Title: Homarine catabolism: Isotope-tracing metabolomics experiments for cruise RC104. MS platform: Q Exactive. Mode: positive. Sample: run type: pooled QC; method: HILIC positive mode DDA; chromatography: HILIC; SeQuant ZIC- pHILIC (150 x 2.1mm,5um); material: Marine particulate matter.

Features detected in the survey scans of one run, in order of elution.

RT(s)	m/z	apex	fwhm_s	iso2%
292	217.1069	8.6e3	70	-
292	272.1043	7.8e3	40	-
294	271.1010	9.9e3	25	-
294	142.1167	7.6e3	28	-
295	269.1007	4.7e4	31	-
295	271.1074	1.5e4	22	-
296	192.9442	2.6e4	71	-
296	123.9408	2.4e4	66	-
298	83.0560	2.3e4	34	-
298	293.8953	1.0e4	56	-
298	304.2226	9.2e3	41	-
298	216.0950	8.5e3	63	-
298	154.1184	8.1e3	50	-
299	84.0578	3.8e4	13	-
299	148.9932	3.4e4	75	-
299	259.1689	8.0e3	119	-
301	209.0517	2.7e4	61	-
301	83.0656	2.6e4	51	-
301	300.9974	1.5e4	60	-
301	140.1432	8.7e3	53	-
302	270.0976	9.9e3	32	-
302	300.1548	8.8e3	31	-
302	134.1175	7.6e3	59	-
304	192.1745	1.3e4	197	-
305	187.1261	1.1e4	15	-
305	108.0684	8.4e3	79	-
305	367.3313	8.3e3	198	-
307	277.9215	1.7e4	63	-
307	230.0591	1.0e4	41	-
307	296.0452	1.0e4	73	-
307	260.1682	8.7e3	42	-
308	148.0965	1.2e4	23	-
308	174.1851	1.0e4	50	-
309	119.0353	3.4e4	25	-
309	225.0292	1.1e4	53	-
309	121.0887	8.4e3	46	-
309	146.0635	8.4e3	32	-
311	140.0623	5.4e4	25	-
311	84.0578	3.8e4	9	-
311	131.0426	1.5e4	57	-
311	404.0315	1.4e4	63	-
311	140.0687	1.4e4	31	-
311	142.0691	1.0e4	34	-
311	126.0774	8.2e3	93	-
313	198.0793	3.7e4	28	-
313	141.0657	2.7e4	34	-
313	319.0541	2.6e4	108	-
313	141.0593	2.0e4	29	-
313	160.0616	1.5e4	29	-
313	347.1490	1.3e4	31	-
313	144.0650	1.0e4	6	-
314	349.1435	2.0e4	25	-
314	216.0200	1.2e4	50	-
315	140.0561	1.8e4	28	-
315	213.0943	8.9e3	39	-
315	148.0965	8.1e3	13	-
318	116.1071	2.1e4	36	-
318	104.1072	1.1e4	75	-
318	215.0887	9.0e3	15	-
318	115.0504	8.9e3	25	-
320	168.0252	1.1e4	63	-
323	262.1433	8.5e3	185	-
324	132.0556	8.9e3	36	-
326	96.0641	8.2e3	124	-
327	211.1690	7.9e3	18	-
329	129.0659	1.4e4	48	-
329	294.2060	7.7e3	40	-
330	371.3262	1.2e4	196	-
330	215.0888	1.1e4	10	-
330	268.1540	8.4e3	24	-
331	84.0579	4.1e4	26	-
331	145.9853	1.2e4	201	-
331	220.1177	1.0e4	70	-
333	143.0813	1.2e4	69	-
336	208.9182	1.2e4	69	-
336	138.9687	9.0e3	160	-
339	83.0558	1.6e4	17	-
339	427.1076	1.0e4	59	-
340	83.0468	8.3e3	16	-
340	140.0817	7.6e3	20	-
341	117.0660	1.8e4	53	-
341	138.0842	9.0e3	10	-
341	171.1378	7.5e3	35	-
343	162.0758	1.7e4	44	-
343	166.0722	1.2e4	31	-
344	94.0529	1.0e4	215	-
345	84.0578	3.8e4	6	-
345	520.3546	2.3e4	85	-
345	211.1075	1.4e4	94	-
345	228.2320	1.3e4	61	-
345	93.0218	1.2e4	40	-
345	215.0887	1.1e4	11	-
345	198.1124	7.5e3	24	-
347	119.0605	3.1e4	12	-
347	133.0634	1.8e4	59	-
347	211.1690	1.0e4	10	-
347	334.3098	8.7e3	34	-
348	124.0411	2.1e4	109	-
348	399.3939	1.0e4	55	-
348	217.1584	8.0e3	179	-
